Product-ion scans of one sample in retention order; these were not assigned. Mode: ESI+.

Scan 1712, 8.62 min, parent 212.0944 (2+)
# m/z|Abundance
58.0660|34
59.0500|7
72.0816|30
80.0501|10
87.0447|67
88.0765|10
90.0919|25
108.0448|50
123.0113|26
126.0551|56
168.0682|10
194.0813|63
212.0946|999

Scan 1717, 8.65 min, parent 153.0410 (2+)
# m/z|Abundance
55.0300|65
81.0090|21
82.0407|41
83.0245|11
108.0196|11
110.0353|340
128.0456|42
136.0142|43
153.0408|999

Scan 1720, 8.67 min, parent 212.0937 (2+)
# m/z|Abundance
58.0660|36
59.0500|7
72.0815|26
80.0501|13
87.0447|106
88.0764|8
90.0919|22
108.0447|85
123.0113|26
126.0552|92
168.0687|9
194.0812|93
212.0941|999

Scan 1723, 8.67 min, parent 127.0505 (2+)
# m/z|Abundance
81.0454|999
127.0504|299

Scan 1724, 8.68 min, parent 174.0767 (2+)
# m/z|Abundance
70.0660|55
71.0500|56
82.0660|71
84.0815|76
100.0762|184
128.0708|999
128.1070|87
156.0656|36
156.1020|87
174.0764|368

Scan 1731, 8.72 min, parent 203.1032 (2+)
# m/z|Abundance
60.0452|159
70.0659|403
84.0815|199
88.0399|26
95.0611|122
107.0610|33
108.0687|35
109.0766|30
112.0760|27
116.0710|568
121.0761|55
126.0919|33
130.0869|30
132.0658|52
137.0712|85
140.1071|237
155.0816|50
157.0980|61
157.1335|28
167.0823|216
185.0925|393
203.1029|999

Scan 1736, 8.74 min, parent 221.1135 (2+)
# m/z|Abundance
56.0503|221
57.0344|34
74.0608|999
102.0555|42
120.0658|365
130.0508|42
130.0652|35
158.0606|39
159.0766|87
175.0873|92
185.0929|21
203.1026|314
221.1112|152

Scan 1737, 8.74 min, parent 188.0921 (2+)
# m/z|Abundance
69.0345|103
70.0658|177
81.0344|99
82.0658|289
91.0549|84
96.0813|44
97.0527|68
99.0446|118
100.0762|223
115.0544|76
115.0634|135
117.0741|84
118.0653|292
124.0763|91
128.0708|999
142.0862|609
143.0728|138
144.0809|131
146.0602|665
152.0705|248
170.0814|209
188.0920|928

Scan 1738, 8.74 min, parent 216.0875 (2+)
# m/z|Abundance
56.0504|425
67.0551|100
71.0612|304
74.0608|980
79.0549|419
87.0558|377
95.0497|208
105.0455|100
106.0657|150
107.0495|438
127.0746|116
134.0602|515
140.0823|226
150.0554|231
162.0551|959
168.0657|113
170.0927|151
180.0653|458
186.0874|999
188.1029|210
198.0766|544
198.1133|105

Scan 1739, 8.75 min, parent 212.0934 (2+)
# m/z|Abundance
58.0660|32
72.0815|26
80.0501|17
87.0447|150
90.0919|20
108.0448|127
123.0111|18
126.0551|130
168.0687|9
194.0813|118
212.0939|999

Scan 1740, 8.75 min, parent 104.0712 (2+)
# m/z|Abundance
56.0504|79
58.0660|999
61.0115|171
69.5363|24
72.4662|25
75.5143|25
75.5307|25
75.5801|31
75.5900|22
78.7640|23
78.8178|22
78.8344|26
78.8517|40
78.8592|30
78.9045|29
82.4481|22
86.0610|73
86.1815|25
87.0446|44
90.2558|22
96.2270|23
104.0710|289

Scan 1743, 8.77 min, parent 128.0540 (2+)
# m/z|Abundance
81.0454|268
82.0427|132
82.0487|999
100.0594|21
100.0767|47
128.0541|349

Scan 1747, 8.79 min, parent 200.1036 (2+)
# m/z|Abundance
70.0660|160
72.7148|13
77.9413|14
79.0550|15
79.1657|13
79.1716|13
79.1760|27
79.2501|15
86.5332|18
94.0657|18
95.0614|14
99.6590|15
109.0530|15
110.0606|16
121.0765|91
122.0605|15
136.0217|14
138.1027|119
154.0863|53
154.0978|42
182.0946|314
200.1046|999

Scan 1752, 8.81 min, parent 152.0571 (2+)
# m/z|Abundance
55.0300|6
56.0503|22
59.0500|14
63.0072|13
73.0656|28
78.0459|5
82.0407|13
85.2890|6
89.0603|13
102.0555|7
106.0491|27
107.0358|13
109.0512|15
110.0353|83
124.0760|14
128.0458|33
134.0600|69
135.0297|112
135.1021|17
152.0569|999

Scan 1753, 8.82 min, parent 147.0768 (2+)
# m/z|Abundance
64.9281|47
75.3655|29
75.5091|27
78.6291|29
78.6380|30
78.6770|30
78.7290|32
78.8245|30
82.2127|32
82.2453|28
82.3693|30
82.3760|30
85.9639|32
86.0607|999
86.1344|29
87.0445|30
107.8830|34
113.0218|26
123.9647|133
131.2225|41
153.0572|46
153.0719|27

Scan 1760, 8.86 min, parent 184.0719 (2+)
# m/z|Abundance
55.0188|71
65.0394|68
68.0503|127
69.0093|38
70.0661|52
80.0501|68
82.0659|42
92.0500|101
95.0611|49
96.0450|221
110.0606|44
114.0554|98
120.0450|50
122.0608|18
136.0394|18
138.0550|104
138.0661|566
138.1023|74
156.0652|107
166.0496|91
166.0627|279
184.0726|999

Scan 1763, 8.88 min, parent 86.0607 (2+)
# m/z|Abundance
56.0504|5
57.0582|24
58.0660|6
64.7936|5
69.0343|62
69.0706|76
69.9902|5
70.0365|7
72.8691|5
72.9375|7
72.9825|7
76.0023|7
76.0274|5
76.0582|6
76.1161|6
77.9472|6
79.4196|6
79.4625|5
79.4705|5
83.0435|7
86.0607|999
99.9127|7

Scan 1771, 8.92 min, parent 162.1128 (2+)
# m/z|Abundance
55.0552|72
58.0660|185
59.0738|80
73.0656|37
75.0913|14
78.3188|13
78.3248|13
78.3929|18
81.8749|14
81.9252|14
85.6934|20
90.0555|68
98.0607|21
98.0969|21
109.0673|13
116.0496|17
116.0711|41
116.1072|59
132.1276|18
144.0658|23
144.1019|19
162.1127|999

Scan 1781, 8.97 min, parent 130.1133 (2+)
# m/z|Abundance
56.0504|40
84.0815|999

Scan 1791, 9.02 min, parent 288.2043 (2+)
# m/z|Abundance
60.0565|45
69.0706|25
70.0659|203
71.0499|6
72.0818|16
86.0970|111
112.0875|15
115.0873|11
116.0708|21
130.0980|12
156.1132|37
158.0922|27
175.1191|195
185.1029|5
228.0855|5
229.1552|14
253.1661|15
270.0975|10
270.1909|6
271.1764|54
288.2029|999

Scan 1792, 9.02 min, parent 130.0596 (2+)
# m/z|Abundance
56.0504|33
84.0815|999

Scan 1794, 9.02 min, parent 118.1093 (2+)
# m/z|Abundance
55.0551|167
72.0816|999

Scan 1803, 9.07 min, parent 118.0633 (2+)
# m/z|Abundance
55.0551|158
72.0815|999

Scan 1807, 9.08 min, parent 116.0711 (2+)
# m/z|Abundance
70.0659|999
116.0710|272

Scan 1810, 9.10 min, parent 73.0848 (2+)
# m/z|Abundance
54.0428|36
55.0551|83
56.0585|999
57.0537|31
57.0582|68
58.0551|31
58.0615|225
73.0849|766

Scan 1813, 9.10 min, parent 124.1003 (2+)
# m/z|Abundance
59.0685|177
77.0920|999
124.1004|32

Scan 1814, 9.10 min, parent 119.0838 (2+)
# m/z|Abundance
55.0551|55
56.0585|160
72.0816|281
73.0849|999

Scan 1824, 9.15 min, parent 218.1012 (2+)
# m/z|Abundance
56.0504|45
70.0659|99
71.0500|87
82.0658|70
84.0450|470
84.0814|171
85.0847|109
96.0813|33
102.0554|119
112.0873|47
126.0918|56
128.0708|119
129.1024|75
130.0500|681
130.1060|110
148.0605|507
148.1163|45
154.0865|44
172.0968|315
200.1029|67
201.0876|63
218.1023|999

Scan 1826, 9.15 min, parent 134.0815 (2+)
# m/z|Abundance
56.0505|21
57.0582|24
58.0660|81
70.0659|50
72.0816|155
74.0608|208
88.0763|999
98.0605|260
116.0710|776
134.0812|722

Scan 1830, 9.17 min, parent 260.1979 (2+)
# m/z|Abundance
56.0503|41
69.0707|77
70.0658|34
84.0815|690
86.0971|489
101.1079|35
129.1024|538
130.0865|235
147.1129|912
242.1131|38
242.1861|117
243.1705|46
260.1968|999

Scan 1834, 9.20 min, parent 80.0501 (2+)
# m/z|Abundance
53.0394|17
80.0502|999

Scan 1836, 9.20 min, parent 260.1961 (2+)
# m/z|Abundance
56.0505|29
69.0707|99
84.0814|680
86.0971|479
100.0762|23
101.1082|35
129.1024|532
130.0864|234
147.1128|895
242.1132|40
242.1868|132
243.1705|27
260.1967|999

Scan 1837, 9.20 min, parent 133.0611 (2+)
# m/z|Abundance
72.0453|153
73.0405|149
77.9511|110
78.0262|97
78.1581|108
78.1627|115
78.1873|111
81.5322|97
81.6734|108
81.7201|86
85.3652|106
85.4310|154
86.3720|99
87.1002|833
89.3197|90
89.4483|102
89.4540|108
90.0555|705
93.7626|94
107.8892|87
115.0505|999
133.0606|98

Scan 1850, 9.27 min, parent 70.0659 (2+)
# m/z|Abundance
68.0502|17
70.0659|999

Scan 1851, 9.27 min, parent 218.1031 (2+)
# m/z|Abundance
56.0503|54
70.0658|55
71.0498|62
82.0658|67
83.0610|73
84.0451|543
84.0813|176
85.0846|122
90.0557|108
102.0554|112
126.0914|49
128.0709|85
129.1022|57
130.0501|555
130.1059|99
147.0764|52
148.0605|439
172.0969|314
200.1046|257
200.1648|44
201.0872|213
218.1022|999

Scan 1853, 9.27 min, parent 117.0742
# m/z|Abundance
70.0659|280
71.0692|999
117.0745|336

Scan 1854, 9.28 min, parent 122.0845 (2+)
# m/z|Abundance
75.0763|999
122.0847|316

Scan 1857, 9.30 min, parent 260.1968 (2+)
# m/z|Abundance
56.0503|55
69.0707|104
70.0658|34
84.0814|680
86.0971|556
101.1080|37
129.1025|539
130.0863|228
147.1129|998
224.0899|34
242.1112|46
242.1859|119
243.1706|42
260.1967|999

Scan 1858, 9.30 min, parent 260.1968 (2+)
# m/z|Abundance
56.0504|36
69.0707|87
84.0815|644
86.0971|474
129.1025|526
130.0866|203
147.1129|898
242.1149|67
242.1865|116
243.1706|33
260.1967|999

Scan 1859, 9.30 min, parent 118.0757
# m/z|Abundance
55.0551|140
70.0660|41
72.0816|999

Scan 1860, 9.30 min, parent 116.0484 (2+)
# m/z|Abundance
70.0659|999

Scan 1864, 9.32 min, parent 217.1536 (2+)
# m/z|Abundance
56.0503|22
71.0499|59
84.0815|999
107.8887|21
129.1025|715
130.0864|209
147.1129|283
154.1225|119
181.1339|74
199.1439|83
200.1281|58
217.1548|756

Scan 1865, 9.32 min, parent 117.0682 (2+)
# m/z|Abundance
70.0660|280
71.0693|999

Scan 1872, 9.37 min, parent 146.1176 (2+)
# m/z|Abundance
55.0551|216
59.0500|40
83.0498|64
84.0815|135
101.0602|347
128.1073|124
146.1177|999

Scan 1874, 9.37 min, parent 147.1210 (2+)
# m/z|Abundance
55.0551|113
56.0585|144
59.0500|40
60.0533|30
77.9421|5
83.0496|26
84.0533|56
84.0815|44
85.0848|87
101.0602|122
101.1160|7
102.0635|255
119.0492|5
129.1107|135
147.1212|999

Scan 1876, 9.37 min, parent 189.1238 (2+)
# m/z|Abundance
56.0503|22
84.0815|817
126.0916|999
130.0866|26
143.1179|104
189.1233|278

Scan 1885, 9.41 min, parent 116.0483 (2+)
# m/z|Abundance
70.0659|999

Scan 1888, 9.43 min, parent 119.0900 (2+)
# m/z|Abundance
55.0552|32
56.0584|155
70.0658|72
71.0691|255
72.0816|280
73.0849|999
86.3581|24
91.0549|259
119.0888|27
121.7816|24
138.5562|20

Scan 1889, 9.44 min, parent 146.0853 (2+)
# m/z|Abundance
55.0551|609
59.0500|155
83.0498|207
84.0814|382
101.0603|999
128.1072|398

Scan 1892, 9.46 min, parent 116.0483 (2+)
# m/z|Abundance
70.0659|999

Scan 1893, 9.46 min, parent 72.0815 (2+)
# m/z|Abundance
53.0395|48
55.0551|999
56.0503|52
57.0582|275
72.0815|931

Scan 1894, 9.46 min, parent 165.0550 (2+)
# m/z|Abundance
53.0395|33
77.0393|26
91.0549|124
95.0497|440
103.0546|28
105.0452|55
119.0494|314
121.0652|26
123.0443|999
147.0441|262
165.0546|101

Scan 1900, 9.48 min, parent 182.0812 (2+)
# m/z|Abundance
91.0548|409
95.0497|159
107.0494|29
119.0494|212
123.0443|271
136.0758|999
147.0442|162
165.0547|710
182.0802|113

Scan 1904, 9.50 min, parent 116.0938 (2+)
# m/z|Abundance
70.0659|999

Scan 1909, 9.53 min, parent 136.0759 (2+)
# m/z|Abundance
65.0394|33
91.0549|999
107.0495|93
109.0653|23
118.0658|42
119.0495|399
136.0758|716

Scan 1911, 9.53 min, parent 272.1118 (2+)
# m/z|Abundance
85.4372|5
87.0447|110
94.0658|11
108.0450|21
109.0524|28
110.0605|21
122.0604|111
138.0551|35
150.0553|24
168.0654|52
186.0760|27
208.0970|38
224.0920|96
236.0925|20
254.1025|117
272.1129|999

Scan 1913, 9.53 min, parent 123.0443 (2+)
# m/z|Abundance
53.0395|70
77.0392|67
95.0497|999
105.0451|84
123.0444|481

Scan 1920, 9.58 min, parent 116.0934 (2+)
# m/z|Abundance
70.0659|999

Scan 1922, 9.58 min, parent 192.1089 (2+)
# m/z|Abundance
98.0782|464
101.0697|177
114.0729|34
127.0762|179
130.0677|242
145.0997|999
146.0815|57
156.0751|131
174.0850|747
192.1075|124

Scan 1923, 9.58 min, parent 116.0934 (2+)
# m/z|Abundance
70.0659|999

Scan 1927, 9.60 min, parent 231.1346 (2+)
# m/z|Abundance
70.0659|445
84.0815|100
95.0611|46
116.0709|999
124.0639|25
153.0661|24
171.0770|51
195.0764|52
213.0875|82

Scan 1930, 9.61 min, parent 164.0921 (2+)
# m/z|Abundance
70.0659|98
72.0815|31
82.0657|21
88.0763|149
95.0498|22
100.0763|162
118.0866|999
123.0443|31
146.0815|34
164.0919|608

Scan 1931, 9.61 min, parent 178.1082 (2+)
# m/z|Abundance
56.0504|14
58.0660|15
62.0609|218
70.0660|60
71.0499|199
74.0608|14
75.4632|12
78.7785|12
78.8176|12
86.1450|12
96.0812|30
114.0917|107
132.1021|556
152.9035|12
160.0968|28
178.1076|999

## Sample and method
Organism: Homo sapiens
Instrument: Thermo Q Exactive HF hybrid Orbitrap
Preparation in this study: Stool polar metabolite extraction at 10 mg/mL; HILIC (SeQuant ZIC-pHILIC) LC-MS/MS on Thermo Q Exactive HF with data-dependent acquisition.
Material: feces
Clinical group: not peanut allergic (tolerant)
Sample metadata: chromatography: HILIC; SeQuant ZIC-pHILIC (150 x 2.1 mm,5um); allergic infant: Tolerant 8 yrs
Project: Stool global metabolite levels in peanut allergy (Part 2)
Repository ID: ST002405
